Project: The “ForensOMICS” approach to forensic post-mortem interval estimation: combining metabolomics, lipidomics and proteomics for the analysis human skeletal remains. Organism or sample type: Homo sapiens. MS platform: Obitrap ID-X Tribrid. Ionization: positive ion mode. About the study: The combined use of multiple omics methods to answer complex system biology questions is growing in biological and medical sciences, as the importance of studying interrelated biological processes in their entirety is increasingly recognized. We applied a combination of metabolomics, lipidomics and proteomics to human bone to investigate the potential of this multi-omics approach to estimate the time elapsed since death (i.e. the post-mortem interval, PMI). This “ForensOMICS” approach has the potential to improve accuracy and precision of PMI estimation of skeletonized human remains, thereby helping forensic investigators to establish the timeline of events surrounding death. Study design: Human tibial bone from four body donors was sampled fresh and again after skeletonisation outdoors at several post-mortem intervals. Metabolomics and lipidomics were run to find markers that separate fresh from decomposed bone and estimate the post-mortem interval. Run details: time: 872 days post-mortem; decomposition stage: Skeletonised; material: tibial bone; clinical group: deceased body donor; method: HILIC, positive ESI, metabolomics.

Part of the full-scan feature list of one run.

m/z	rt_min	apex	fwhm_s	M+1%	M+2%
593.0864	2.87	8.0e4	10	-	-
399.2846	2.87	7.7e4	3	-	-
534.3853	2.87	7.4e4	5	-	-
597.7495	2.87	7.1e4	7	-	-
342.2054	2.87	6.8e4	3	-	-
284.1604	2.87	6.6e4	3	-	-
411.2846	2.87	6.4e4	4	-	-
496.4196	2.87	6.0e4	13	-	-
281.1851	2.87	5.9e4	6	-	-
244.1902	2.87	4.7e4	3	-	-
880.6135	2.87	4.3e4	12	-	-
204.1224	2.88	3.7e5	3	-	-
386.2896	2.88	2.0e5	12	-	-
253.1902	2.88	1.7e5	6	-	-
371.2899	2.88	1.3e5	4	-	-
507.2435	2.88	1.1e5	3	-	-
502.6489	2.88	1.0e5	3	-	-
258.2055	2.88	8.9e4	4	-	-
638.9713	2.88	8.2e4	6	-	-
289.1900	2.88	7.1e4	9	-	-
380.2420	2.88	4.9e4	5	-	-
287.2319	2.89	1.2e5	5	-	-
210.1119	2.89	1.0e5	3	-	-
471.7944	2.89	1.4e5	16	-	-
439.3159	2.89	7.9e4	14	-	-
441.3315	2.89	7.7e4	12	-	-
517.3249	2.89	6.9e4	3	-	-
248.1020	2.89	6.6e4	2	-	-
308.2319	2.89	6.5e4	3	-	-
323.1683	2.89	6.2e4	3	-	-
219.1736	2.89	4.8e4	9	-	-
821.0122	2.90	1.9e5	7	-	-
172.0962	2.90	1.6e5	5	-	-
553.6878	2.90	6.9e4	6	-	-
154.0858	2.90	4.6e4	5	-	-
253.0786	2.91	5.2e5	5	-	-
300.2523	2.91	2.9e5	4	-	-
262.1793	2.91	2.0e5	5	-	-
501.3601	2.91	1.5e5	6	-	-
481.3270	2.91	1.1e5	5	-	-
843.5803	2.91	8.5e4	16	-	-
403.2796	2.91	7.1e4	2	-	-
199.0706	2.91	6.6e4	3	-	-
184.1074	2.91	4.1e4	6	-	-
208.1324	2.92	2.1e5	4	-	-
129.1381	2.92	2.0e5	4	-	-
192.1376	2.92	8.8e4	31	-	-
460.3260	2.92	6.3e4	8	-	-
492.8152	2.92	5.8e4	9	-	-
279.1582	2.92	4.3e4	37	-	-
236.1636	2.93	5.0e5	3	11	-
564.3569	2.93	4.9e5	4	26	-
623.9522	2.93	4.2e5	16	45	-
246.2055	2.93	4.1e5	4	-	-
513.3853	2.93	3.8e5	2	-	-
748.5337	2.93	3.7e5	2	-	-
274.2367	2.93	3.6e5	4	-	-
616.4561	2.93	3.6e5	3	-	-
393.2742	2.93	3.4e5	4	22	-
608.3834	2.93	3.1e5	8	-	-
770.5470	2.93	3.0e5	2	-	-
327.2267	2.93	3.0e5	2	-	-
777.5411	2.93	2.9e5	4	49	-
652.4092	2.93	2.9e5	3	24	-
327.2005	2.93	2.7e5	3	-	-
453.2951	2.93	2.4e5	10	-	-
857.5953	2.93	2.4e5	3	69	-
798.9997	2.93	2.3e5	7	-	-
607.4268	2.93	2.1e5	4	-	-
572.4302	2.93	2.1e5	2	-	-
799.5550	2.93	2.1e5	2	-	-
399.3573	2.93	2.0e5	4	-	-
397.2691	2.93	1.9e5	8	-	-
879.6078	2.93	1.9e5	2	-	-
280.1895	2.93	1.8e5	2	-	-
712.5060	2.93	1.8e5	4	-	-
772.6126	2.93	1.8e5	3	-	-
311.2318	2.93	1.8e5	6	-	-
696.4348	2.93	1.7e5	4	-	-
369.2741	2.93	1.7e5	2	-	-
684.5594	2.93	1.7e5	3	-	-
727.0237	2.93	1.6e5	4	-	-
371.2272	2.93	1.5e5	4	-	-
836.5864	2.93	1.5e5	4	-	-
118.0858	2.93	1.5e5	15	-	-
300.2886	2.93	1.5e5	3	-	-
352.2471	2.93	1.5e5	3	-	-
534.0508	2.93	1.5e5	8	-	-
744.5806	2.93	1.4e5	4	-	-
539.0478	2.93	1.4e5	9	-	-
416.3362	2.93	1.3e5	2	-	-
832.6325	2.93	1.3e5	3	-	-
303.2017	2.93	1.3e5	5	-	-
949.7193	2.93	1.3e5	3	-	-
640.5342	2.93	1.3e5	3	-	-
445.2874	2.93	1.2e5	3	-	-
311.1742	2.93	1.2e5	3	-	-
549.0605	2.93	1.2e5	9	-	-
298.2367	2.93	1.2e5	14	-	-
705.0097	2.93	1.2e5	8	-	-
